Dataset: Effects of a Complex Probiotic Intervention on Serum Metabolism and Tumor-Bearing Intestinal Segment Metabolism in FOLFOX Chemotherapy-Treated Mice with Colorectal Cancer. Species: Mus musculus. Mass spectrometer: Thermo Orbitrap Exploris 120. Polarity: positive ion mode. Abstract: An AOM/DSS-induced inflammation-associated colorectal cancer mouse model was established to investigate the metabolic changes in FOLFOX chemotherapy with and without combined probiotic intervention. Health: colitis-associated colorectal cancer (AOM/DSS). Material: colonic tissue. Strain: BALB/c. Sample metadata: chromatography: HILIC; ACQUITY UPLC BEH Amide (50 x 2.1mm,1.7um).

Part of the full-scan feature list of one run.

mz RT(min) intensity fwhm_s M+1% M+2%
419.108 2.92 1.4e6 3 - -
315.093 2.92 1.3e6 3 - -
180.102 2.92 6.1e5 3 - -
390.137 2.92 4.8e5 3 - -
280.049 2.92 4.2e5 3 - -
174.112 2.92 3.9e5 3 - -
124.073 2.92 3.4e5 8 - -
181.028 2.93 4.2e6 10 - -
276.180 2.93 1.9e6 3 - -
142.035 2.93 1.3e6 9 - -
299.069 2.93 1.1e6 4 - -
171.149 2.93 1.0e6 19 - -
164.109 2.93 9.9e5 10 - -
169.986 2.93 7.6e5 5 - -
209.096 2.93 6.2e5 6 - -
141.066 2.93 6.2e5 5 - -
318.191 2.93 5.6e5 3 - -
120.137 2.93 5.1e5 5 - -
309.138 2.93 4.6e5 6 - -
274.049 2.94 1.2e6 5 - -
342.238 2.94 9.8e5 3 - -
343.198 2.94 9.2e5 4 - -
166.051 2.94 9.1e5 10 - -
302.192 2.94 6.4e5 5 - -
161.128 2.94 4.7e5 5 - -
256.038 2.94 2.7e5 4 - -
347.193 2.94 2.6e5 4 - -
752.559 2.94 2.6e5 9 - -
130.086 2.96 3.1e6 3 - -
360.249 2.96 2.0e6 3 - -
85.028 2.96 2.0e6 3 - -
246.145 2.96 1.1e6 3 - -
313.058 2.96 1.0e6 3 - -
117.068 2.96 8.8e5 3 - -
158.012 2.96 7.7e5 9 - -
100.113 2.96 6.9e5 3 - -
255.065 2.96 6.0e5 3 - -
199.999 2.96 5.1e5 10 - -
85.027 2.96 4.3e5 3 - -
768.554 2.96 4.0e5 8 - -
